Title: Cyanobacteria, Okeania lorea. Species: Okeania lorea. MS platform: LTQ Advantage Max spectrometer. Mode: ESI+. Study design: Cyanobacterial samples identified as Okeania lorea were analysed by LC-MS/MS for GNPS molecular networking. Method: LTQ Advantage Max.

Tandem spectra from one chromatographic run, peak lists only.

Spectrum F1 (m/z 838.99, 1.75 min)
peakList <- data.frame(mz = c(469.080, 731.199, 742.305, 751.367, 765.994, 785.818, 788.881, 795.140, 797.393, 801.577, 803.170, 807.321, 810.177, 812.446, 814.397, 821.491, 823.964, 824.714, 830.400, 831.671),
  intensity = c(19, 39, 13, 13, 31, 13, 33, 10, 36, 51, 23, 33, 34, 37, 25, 41, 100, 15, 80, 20))

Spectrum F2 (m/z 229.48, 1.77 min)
peakList <- data.frame(mz = c(96.911, 115.950, 123.916, 125.000, 142.134, 143.145, 158.895, 173.032, 181.089, 192.230, 193.112, 201.042, 202.128, 211.159, 212.044, 214.014, 215.997, 223.140),
  intensity = c(17, 51, 10, 11, 78, 100, 18, 15, 9, 11, 9, 25, 20, 26, 10, 9, 20, 14))

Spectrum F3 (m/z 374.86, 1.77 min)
peakList <- data.frame(mz = c(266.801, 280.250, 284.073, 285.028, 297.938, 299.008, 300.093, 313.844, 315.076, 315.890, 325.012, 325.844, 326.834, 328.023, 328.942, 330.135, 337.813, 339.151, 342.363, 343.199, 344.757, 346.698, 355.153, 357.161, 363.112, 364.818, 372.457, 373.219),
  intensity = c(16, 11, 11, 13, 15, 10, 8, 11, 9, 14, 8, 15, 18, 100, 46, 13, 8, 9, 13, 22, 31, 11, 19, 58, 8, 8, 9, 15))

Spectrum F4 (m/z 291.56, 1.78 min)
peakList <- data.frame(mz = c(147.081, 172.121, 173.065, 187.187, 212.241, 223.278, 231.252, 232.205, 243.940, 244.785, 248.801, 254.839, 256.195, 262.244, 262.894, 266.882, 272.939, 276.030, 280.254, 284.751, 288.740, 289.947),
  intensity = c(6, 8, 10, 6, 7, 6, 25, 54, 10, 6, 6, 8, 4, 12, 7, 5, 61, 100, 10, 8, 5, 11))

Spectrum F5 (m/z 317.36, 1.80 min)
peakList <- data.frame(mz = c(214.030, 227.076, 243.740, 245.176, 246.176, 247.139, 247.768, 256.878, 258.221, 274.069, 281.243, 287.274, 288.019, 288.891, 290.708, 295.804, 297.713, 298.683, 300.138, 301.784, 302.701, 304.160, 308.275, 310.957),
  intensity = c(10, 6, 15, 9, 23, 9, 14, 12, 26, 13, 7, 7, 15, 9, 6, 14, 100, 84, 5, 16, 5, 6, 6, 6))

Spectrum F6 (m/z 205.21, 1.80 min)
peakList <- data.frame(mz = c(128.968, 148.895, 172.833, 177.199, 186.006, 186.897, 188.845, 192.881, 193.914, 196.766, 198.138, 201.912, 202.807),
  intensity = c(14, 21, 13, 100, 16, 27, 11, 40, 73, 24, 10, 34, 30))

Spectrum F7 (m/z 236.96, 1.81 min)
peakList <- data.frame(mz = c(85.015, 100.083, 144.186, 145.129, 156.853, 160.081, 160.939, 176.995, 178.187, 179.085, 192.781, 194.048, 194.781, 212.159, 215.009, 216.084, 216.813, 218.914, 221.873, 226.258, 229.804, 230.807, 232.977, 233.748),
  intensity = c(5, 11, 33, 5, 4, 6, 11, 5, 9, 6, 5, 23, 39, 14, 5, 21, 100, 37, 11, 4, 6, 14, 24, 39))

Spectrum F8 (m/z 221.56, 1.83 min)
peakList <- data.frame(mz = c(137.045, 148.163, 148.877, 161.009, 162.197, 162.864, 174.040, 176.802, 178.019, 178.903, 185.179, 191.987, 195.004, 206.120, 209.037, 219.135),
  intensity = c(37, 47, 36, 35, 12, 26, 100, 32, 71, 54, 10, 43, 13, 32, 16, 60))

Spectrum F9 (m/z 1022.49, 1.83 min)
peakList <- data.frame(mz = c(923.939, 973.223, 978.313, 988.021, 990.373, 998.847, 1000.892, 1002.541, 1012.294),
  intensity = c(15, 21, 33, 58, 24, 100, 34, 4, 29))

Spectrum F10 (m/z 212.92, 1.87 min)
peakList <- data.frame(mz = c(127.121, 129.093, 147.036, 156.145, 156.845, 163.080, 171.790, 183.019, 183.814, 195.220, 198.068, 210.854),
  intensity = c(13, 16, 39, 29, 99, 12, 17, 47, 100, 20, 19, 47))

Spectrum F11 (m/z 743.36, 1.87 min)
peakList <- data.frame(mz = c(437.192, 573.323, 592.217, 597.024, 637.814, 662.396, 664.447, 673.575, 677.609, 686.433, 688.386, 690.221, 691.963, 693.336, 697.280, 706.341, 706.986, 709.786, 711.487, 717.426, 719.222, 720.755, 721.468, 722.382, 724.396, 732.665, 734.564, 735.196),
  intensity = c(19, 31, 21, 27, 73, 35, 49, 25, 35, 100, 37, 55, 56, 20, 92, 21, 71, 99, 71, 58, 27, 48, 51, 32, 24, 85, 68, 76))

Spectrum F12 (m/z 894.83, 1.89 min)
peakList <- data.frame(mz = c(736.581, 775.020, 802.942, 807.595, 820.162, 821.948, 822.650, 839.670, 845.852, 846.653, 847.508, 851.339, 852.714, 853.315, 857.224, 858.488, 863.649, 864.448, 867.864, 869.841, 877.118, 886.621),
  intensity = c(7, 32, 57, 9, 18, 15, 100, 28, 99, 75, 41, 88, 85, 47, 92, 81, 9, 40, 78, 44, 49, 29))

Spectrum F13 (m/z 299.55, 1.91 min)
peakList <- data.frame(mz = c(197.227, 240.139, 270.258, 281.140, 282.003),
  intensity = c(3, 100, 4, 3, 2))

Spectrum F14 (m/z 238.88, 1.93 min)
peakList <- data.frame(mz = c(136.993, 152.129, 161.029, 177.988, 178.897, 191.118, 192.145, 192.921, 203.078, 208.127, 209.919, 218.895, 220.827, 221.793, 224.233, 225.846, 233.202, 236.253),
  intensity = c(53, 16, 13, 22, 18, 100, 11, 13, 68, 13, 11, 52, 64, 32, 10, 16, 34, 39))

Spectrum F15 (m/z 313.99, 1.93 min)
peakList <- data.frame(mz = c(138.050, 148.055, 167.863, 191.949, 216.857, 219.863, 225.017, 237.121, 238.742, 254.175, 255.115, 270.122, 282.269, 284.838, 292.227, 295.776, 298.209, 299.061, 300.057, 301.763, 303.268, 310.974, 312.177),
  intensity = c(4, 5, 7, 5, 5, 5, 4, 7, 6, 100, 41, 7, 6, 9, 11, 20, 13, 6, 8, 5, 14, 5, 7))

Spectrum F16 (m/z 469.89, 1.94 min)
peakList <- data.frame(mz = c(365.410, 382.066, 384.188, 385.220, 385.938, 395.229, 397.220, 405.380, 406.337, 411.905, 424.205, 425.071, 432.170, 432.995, 437.115, 438.230, 439.502, 440.843, 443.691, 452.449, 453.245, 455.090, 456.819, 458.885, 460.204, 466.197, 467.343),
  intensity = c(31, 35, 27, 43, 21, 19, 41, 54, 31, 24, 24, 39, 24, 50, 33, 46, 32, 32, 51, 30, 66, 21, 75, 21, 48, 45, 100))

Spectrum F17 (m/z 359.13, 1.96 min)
peakList <- data.frame(mz = c(156.107, 200.109, 212.127, 222.985, 224.076, 225.122, 226.134, 227.150, 239.166, 240.141, 241.093, 243.084, 244.014, 254.070, 255.113, 256.102, 268.220, 269.228, 270.153, 287.131, 288.280, 294.282, 297.879, 298.931, 299.917, 340.946, 342.764, 343.871),
  intensity = c(5, 4, 5, 8, 9, 15, 11, 4, 7, 7, 4, 5, 5, 73, 100, 78, 5, 8, 7, 11, 8, 5, 5, 15, 13, 11, 6, 11))

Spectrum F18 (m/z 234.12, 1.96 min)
peakList <- data.frame(mz = c(101.109, 105.064, 122.070, 131.082, 131.831, 161.016, 169.914, 174.104, 186.863, 188.133, 192.167, 192.995, 198.125, 203.065, 203.982, 204.942, 205.855, 211.194, 216.181, 216.949, 219.111, 219.880, 223.022, 224.040, 224.986),
  intensity = c(3, 33, 6, 13, 19, 3, 7, 80, 8, 100, 8, 10, 6, 6, 5, 8, 4, 24, 81, 4, 22, 7, 11, 14, 6))

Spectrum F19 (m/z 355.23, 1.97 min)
peakList <- data.frame(mz = c(196.231, 198.188, 221.853, 236.177, 239.001, 241.197, 242.084, 247.847, 265.815, 266.952, 280.879, 284.263, 287.083, 290.843, 294.887, 295.818, 299.828, 300.930, 304.851, 305.782, 313.696, 319.112, 325.157, 336.788, 339.020, 339.924, 344.374, 347.131),
  intensity = c(13, 13, 22, 45, 21, 12, 79, 19, 100, 20, 29, 23, 90, 28, 20, 53, 12, 26, 28, 14, 21, 25, 28, 48, 22, 17, 14, 17))

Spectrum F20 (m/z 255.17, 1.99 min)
peakList <- data.frame(mz = c(109.140, 112.004, 122.883, 134.996, 149.188, 164.025, 175.983, 192.921, 195.035, 197.131, 205.194, 211.127, 211.919, 223.083, 224.132, 235.078, 237.005, 240.106, 241.256, 243.082, 244.124, 244.847, 245.960),
  intensity = c(12, 6, 8, 14, 87, 5, 7, 5, 15, 7, 100, 16, 22, 10, 4, 9, 32, 12, 12, 9, 15, 6, 7))

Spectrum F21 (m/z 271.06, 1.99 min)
peakList <- data.frame(mz = c(168.168, 183.974, 193.103, 211.107, 212.850, 217.138, 218.972, 222.820, 225.219, 227.056, 228.012, 228.992, 232.171, 239.204, 240.258, 240.936, 244.011, 246.945, 253.277, 256.056, 257.080, 260.219, 263.724),
  intensity = c(9, 6, 10, 13, 14, 6, 6, 12, 7, 100, 14, 5, 42, 10, 6, 5, 5, 7, 12, 8, 17, 19, 6))

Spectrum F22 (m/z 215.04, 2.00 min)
peakList <- data.frame(mz = c(116.087, 129.896, 131.061, 141.026, 144.813, 153.905, 156.865, 158.096, 162.925, 169.053, 169.974, 172.145, 172.972, 176.054, 187.090, 190.851, 192.005, 192.802, 201.198, 203.930),
  intensity = c(10, 9, 19, 47, 23, 33, 12, 15, 12, 27, 7, 19, 12, 16, 65, 15, 15, 10, 18, 100))

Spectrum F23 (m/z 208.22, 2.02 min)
peakList <- data.frame(mz = c(85.058, 102.955, 107.144, 109.957, 123.966, 127.954, 129.149, 130.988, 148.025, 149.109, 152.015, 162.084, 176.090, 177.154, 178.077, 180.176, 182.794, 190.068, 199.899, 202.963),
  intensity = c(2, 28, 9, 3, 2, 3, 5, 100, 12, 43, 12, 18, 6, 5, 15, 14, 4, 29, 16, 13))

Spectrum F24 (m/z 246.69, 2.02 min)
peakList <- data.frame(mz = c(140.080, 144.076, 146.142, 152.149, 163.807, 168.097, 168.937, 172.191, 179.801, 181.938, 184.237, 188.820, 195.933, 197.928, 199.052, 200.039, 201.854, 206.159, 210.014, 213.946, 219.178, 221.955, 227.903, 228.835, 231.034, 232.032, 232.847, 235.979),
  intensity = c(4, 12, 19, 12, 7, 15, 5, 8, 13, 11, 7, 13, 8, 14, 7, 100, 8, 4, 11, 8, 20, 6, 52, 9, 6, 28, 19, 61))

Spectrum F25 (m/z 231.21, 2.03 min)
peakList <- data.frame(mz = c(76.078, 84.087, 97.109, 125.972, 127.896, 130.053, 144.079, 144.956, 152.986, 153.939, 171.823, 172.996, 175.030, 186.228, 187.145, 187.825, 189.106, 202.025, 202.845, 211.202),
  intensity = c(73, 27, 25, 29, 10, 41, 11, 10, 8, 22, 100, 6, 32, 9, 11, 7, 23, 26, 30, 14))

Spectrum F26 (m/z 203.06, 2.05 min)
peakList <- data.frame(mz = c(99.093, 105.045, 108.996, 129.025, 133.137, 144.010, 146.149, 147.009, 156.968, 159.955, 163.038, 167.038, 174.919, 178.968, 182.993, 183.939, 185.779, 189.798, 191.067, 191.801, 194.108),
  intensity = c(27, 4, 4, 30, 14, 12, 72, 95, 44, 29, 4, 5, 100, 4, 7, 5, 13, 20, 21, 71, 4))

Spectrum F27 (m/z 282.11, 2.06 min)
peakList <- data.frame(mz = c(104.856, 135.861, 137.041, 163.019, 180.219, 195.093, 212.059, 222.023, 230.163, 236.298, 241.288, 245.988, 250.195, 253.813, 254.764, 258.873, 259.979, 264.064, 269.296, 270.214, 271.088, 271.735, 272.884, 274.181, 278.731),
  intensity = c(16, 40, 12, 12, 35, 13, 16, 45, 48, 24, 15, 13, 45, 20, 18, 20, 30, 100, 23, 34, 29, 31, 29, 17, 15))

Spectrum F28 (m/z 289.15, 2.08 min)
peakList <- data.frame(mz = c(130.119, 144.100, 186.051, 197.093, 212.145, 221.190, 230.030, 243.199, 255.933, 271.168, 274.052, 274.791, 278.022),
  intensity = c(3, 5, 17, 2, 7, 5, 87, 6, 2, 9, 100, 5, 4))

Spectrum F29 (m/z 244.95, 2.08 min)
peakList <- data.frame(mz = c(156.164, 161.027, 174.086, 185.021, 186.140, 199.076, 203.980, 212.254, 213.026, 215.062, 216.206, 216.875, 218.785, 219.846, 220.764, 229.214, 231.197, 232.163, 232.847, 239.230, 241.203),
  intensity = c(5, 2, 2, 4, 11, 10, 14, 3, 4, 3, 25, 100, 3, 3, 4, 6, 7, 16, 29, 4, 3))

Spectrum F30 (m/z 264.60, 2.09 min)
peakList <- data.frame(mz = c(116.008, 131.912, 135.922, 137.027, 149.850, 166.120, 182.131, 190.075, 193.246, 194.110, 205.211, 206.035, 217.220, 218.207, 227.980, 232.178, 235.131, 236.116, 245.269, 246.119, 247.243, 248.899, 249.819, 254.168, 255.035, 255.835, 257.864, 258.754),
  intensity = c(8, 11, 10, 10, 9, 7, 8, 9, 8, 10, 14, 26, 6, 27, 10, 12, 15, 21, 19, 100, 8, 12, 18, 7, 25, 13, 12, 8))

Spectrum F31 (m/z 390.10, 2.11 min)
peakList <- data.frame(mz = c(203.255, 213.898, 228.009, 245.985, 309.929, 319.926, 328.321, 330.313, 333.712, 343.922, 345.721, 347.148, 351.149, 358.070, 359.076, 359.793, 360.961, 362.370, 367.329, 371.200, 372.099, 375.145, 378.151, 380.275, 382.098, 388.174),
  intensity = c(8, 8, 9, 23, 7, 16, 7, 19, 13, 18, 26, 15, 16, 50, 15, 39, 33, 17, 43, 15, 100, 9, 7, 9, 15, 13))

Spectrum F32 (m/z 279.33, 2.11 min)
peakList <- data.frame(mz = c(90.119, 103.099, 105.145, 116.103, 130.980, 137.046, 146.114, 147.161, 166.048, 173.960, 174.867, 178.065, 192.152, 208.113, 220.091, 223.001, 233.067, 247.099, 251.144, 254.218, 260.808, 264.167, 270.093, 271.274),
  intensity = c(4, 5, 34, 3, 19, 11, 13, 12, 3, 100, 2, 13, 65, 6, 96, 3, 17, 4, 7, 3, 9, 6, 4, 4))

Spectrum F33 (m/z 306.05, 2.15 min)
peakList <- data.frame(mz = c(135.855, 143.984, 163.980, 227.281, 234.040, 246.184, 258.922, 260.079, 262.066, 263.802, 269.941, 274.940, 276.156, 276.930, 277.900, 282.008, 283.285, 284.255, 287.874, 289.854, 291.911, 296.198, 297.154, 297.883),
  intensity = c(20, 10, 6, 11, 24, 10, 17, 38, 7, 12, 16, 32, 24, 10, 13, 26, 33, 18, 100, 19, 12, 22, 64, 18))

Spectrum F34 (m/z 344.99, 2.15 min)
peakList <- data.frame(mz = c(214.242, 240.105, 241.188, 259.830, 266.217, 269.778, 273.041, 285.292, 286.184, 287.216, 288.021, 289.044, 298.202, 300.190, 307.885, 311.829, 315.200, 316.103, 317.021, 319.119, 326.836, 328.786, 330.027, 334.360, 335.384, 336.307, 339.208, 342.198),
  intensity = c(13, 9, 38, 10, 8, 23, 12, 62, 100, 17, 20, 8, 55, 26, 10, 14, 17, 15, 12, 18, 77, 12, 24, 16, 16, 36, 18, 13))

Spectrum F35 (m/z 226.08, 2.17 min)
peakList <- data.frame(mz = c(111.954, 123.026, 167.146, 180.084, 182.077, 184.170, 197.162, 207.982, 220.749),
  intensity = c(12, 95, 21, 7, 100, 44, 5, 45, 3))

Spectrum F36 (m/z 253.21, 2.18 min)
peakList <- data.frame(mz = c(105.041, 116.963, 132.918, 135.067, 137.086, 147.005, 149.186, 163.020, 167.209, 174.964, 182.806, 189.045, 190.148, 193.059, 203.008, 204.869, 207.105, 211.927, 215.841, 223.127, 225.031, 233.090, 235.033, 237.902, 240.141, 241.084, 247.312),
  intensity = c(11, 4, 4, 5, 24, 7, 5, 4, 4, 11, 7, 8, 5, 4, 100, 6, 16, 5, 5, 12, 5, 5, 41, 13, 12, 9, 6))

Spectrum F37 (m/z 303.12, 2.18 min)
peakList <- data.frame(mz = c(97.019, 102.046, 130.020, 132.153, 144.090, 148.062, 155.972, 158.874, 200.120, 216.115, 225.939, 230.786, 243.176, 244.058, 254.936, 257.318, 260.124, 260.935, 266.303, 267.265, 272.298, 273.792, 274.764, 280.952, 285.230, 288.083, 288.881, 301.137),
  intensity = c(24, 30, 78, 10, 8, 70, 5, 5, 15, 10, 6, 8, 14, 36, 10, 27, 5, 5, 7, 6, 12, 15, 5, 9, 39, 100, 6, 8))

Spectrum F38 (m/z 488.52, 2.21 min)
peakList <- data.frame(mz = c(317.049, 326.012, 354.355, 355.885, 380.175, 382.088, 391.399, 392.410, 394.192, 398.092, 410.858, 412.185, 421.366, 438.006, 440.246, 443.257, 451.851, 456.968, 458.526, 464.496, 469.993, 471.207, 473.286, 476.247, 478.396, 480.095, 481.957, 483.773),
  intensity = c(12, 10, 15, 14, 10, 11, 21, 16, 13, 10, 13, 24, 16, 13, 25, 14, 12, 28, 35, 30, 100, 26, 18, 11, 34, 12, 21, 13))

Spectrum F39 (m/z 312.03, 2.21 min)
peakList <- data.frame(mz = c(120.930, 138.086, 184.060, 209.117, 220.824, 224.243, 241.795, 246.825, 248.961, 250.228, 265.767, 273.156, 274.226, 280.022, 283.307, 287.898, 289.255, 290.153, 290.853, 294.093, 295.827, 297.076, 302.766, 308.090),
  intensity = c(26, 10, 29, 9, 15, 7, 7, 16, 14, 8, 23, 10, 14, 42, 8, 19, 15, 14, 10, 100, 12, 35, 38, 8))

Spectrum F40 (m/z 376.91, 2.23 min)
peakList <- data.frame(mz = c(186.813, 200.076, 213.786, 214.907, 229.030, 230.106, 232.010, 243.991, 259.910, 289.760, 302.689, 304.707, 326.180, 328.978, 329.910, 330.993, 337.966, 344.120, 346.920, 347.962, 351.191, 354.322, 358.186, 359.002, 367.322, 368.370, 371.698, 374.126),
  intensity = c(7, 5, 16, 7, 12, 9, 47, 7, 6, 7, 5, 15, 13, 8, 10, 26, 7, 22, 5, 17, 5, 8, 37, 100, 38, 15, 8, 7))

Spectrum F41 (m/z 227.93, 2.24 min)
peakList <- data.frame(mz = c(113.134, 113.980, 133.976, 142.911, 145.020, 169.927, 185.085, 186.086, 188.105, 188.905, 189.969, 205.257, 208.846, 211.197, 213.042, 215.806, 219.830, 222.865),
  intensity = c(43, 21, 26, 30, 15, 19, 29, 25, 13, 20, 38, 71, 100, 93, 13, 75, 27, 26))

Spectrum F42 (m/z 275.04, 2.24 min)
peakList <- data.frame(mz = c(128.058, 151.996, 158.088, 163.143, 172.046, 177.040, 203.881, 213.068, 216.933, 219.225, 228.750, 233.779, 253.283, 257.033, 257.831, 260.793, 263.721, 265.965, 269.998),
  intensity = c(9, 15, 42, 9, 25, 18, 12, 9, 100, 15, 23, 14, 55, 95, 15, 9, 22, 17, 15))

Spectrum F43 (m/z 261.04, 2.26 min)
peakList <- data.frame(mz = c(102.136, 112.109, 113.060, 114.118, 115.849, 117.094, 130.104, 132.045, 158.832, 186.846, 197.227, 198.223, 200.028, 201.005, 202.212, 202.947, 214.111, 215.154, 217.087, 219.216, 224.949, 229.018, 232.020, 232.824, 243.259, 244.184, 245.925, 248.825),
  intensity = c(7, 30, 19, 8, 8, 5, 9, 100, 14, 18, 5, 4, 6, 10, 13, 11, 11, 46, 9, 16, 5, 7, 10, 47, 33, 19, 24, 6))

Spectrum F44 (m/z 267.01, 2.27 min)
peakList <- data.frame(mz = c(105.100, 137.035, 153.049, 159.064, 161.057, 179.153, 189.054, 207.118, 210.926, 216.112, 217.134, 230.194, 234.966, 235.859, 238.736, 243.953, 249.256, 256.183, 257.952, 259.737, 264.132),
  intensity = c(28, 39, 66, 15, 12, 11, 23, 62, 22, 47, 21, 17, 14, 18, 78, 51, 56, 50, 100, 15, 27))

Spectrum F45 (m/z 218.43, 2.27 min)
peakList <- data.frame(mz = c(77.021, 81.090, 86.120, 101.936, 112.101, 136.047, 145.172, 147.916, 162.105, 169.108, 170.977, 172.055, 172.891, 177.084, 186.212, 188.146, 190.141, 194.030, 194.856, 197.221, 203.012, 203.951, 208.872, 211.966),
  intensity = c(11, 18, 28, 11, 9, 10, 18, 29, 33, 12, 13, 38, 9, 17, 100, 10, 69, 13, 58, 28, 25, 11, 35, 20))

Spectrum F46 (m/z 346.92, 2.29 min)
peakList <- data.frame(mz = c(187.938, 199.868, 227.031, 243.993, 248.753, 251.751, 266.198, 271.075, 280.868, 282.167, 286.318, 296.303, 299.361, 300.708, 303.045, 306.738, 311.229, 314.033, 317.131, 318.081, 325.229, 326.040, 327.971, 328.814, 333.738, 337.226, 338.083, 344.031),
  intensity = c(19, 35, 42, 15, 15, 9, 14, 14, 20, 11, 16, 13, 16, 31, 64, 16, 19, 41, 13, 31, 10, 16, 79, 100, 16, 65, 27, 44))

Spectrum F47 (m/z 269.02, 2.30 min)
peakList <- data.frame(mz = c(192.061, 192.816, 201.248, 209.167, 214.103, 219.010, 223.069, 224.909, 226.210, 237.071, 240.952, 248.198, 249.933, 251.076, 254.249, 255.306, 258.958, 261.223, 264.082, 265.226, 266.815),
  intensity = c(11, 7, 15, 37, 11, 12, 46, 17, 7, 19, 22, 15, 10, 100, 18, 10, 8, 25, 10, 14, 10))

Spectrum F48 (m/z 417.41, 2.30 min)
peakList <- data.frame(mz = c(186.892, 234.149, 256.911, 270.756, 272.750, 300.162, 310.885, 318.782, 337.791, 338.900, 345.008, 348.862, 350.068, 353.323, 358.356, 359.028, 361.720, 367.018, 379.849, 384.857, 387.790, 388.780, 395.037, 398.939, 399.710, 402.729, 409.464, 413.207),
  intensity = c(15, 10, 15, 12, 12, 15, 10, 14, 11, 12, 15, 9, 25, 14, 18, 15, 26, 17, 17, 89, 12, 25, 18, 100, 27, 10, 19, 12))

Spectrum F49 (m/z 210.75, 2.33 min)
peakList <- data.frame(mz = c(94.068, 148.171, 152.028, 154.116, 162.933, 167.126, 172.965, 173.883, 182.997, 195.967, 198.041, 198.773, 199.869, 201.867),
  intensity = c(13, 18, 45, 20, 42, 78, 14, 75, 43, 21, 56, 20, 52, 100))

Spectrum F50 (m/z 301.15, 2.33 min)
peakList <- data.frame(mz = c(96.954, 158.036, 255.221, 270.080, 271.208, 277.302, 282.121, 282.764, 286.303, 290.797, 298.711),
  intensity = c(2, 100, 4, 3, 4, 3, 4, 20, 5, 4, 4))

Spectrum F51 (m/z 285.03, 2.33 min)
peakList <- data.frame(mz = c(112.108, 141.137, 163.116, 187.200, 207.122, 216.986, 222.883, 228.069, 240.214, 241.128, 242.186, 253.240, 255.115, 255.847, 257.081, 258.085, 263.260, 265.969, 267.047, 268.307, 270.178, 270.995, 272.044, 273.955, 275.780, 278.086),
  intensity = c(14, 20, 29, 24, 13, 19, 20, 19, 39, 53, 15, 19, 23, 20, 57, 36, 41, 14, 74, 55, 100, 36, 20, 30, 77, 15))
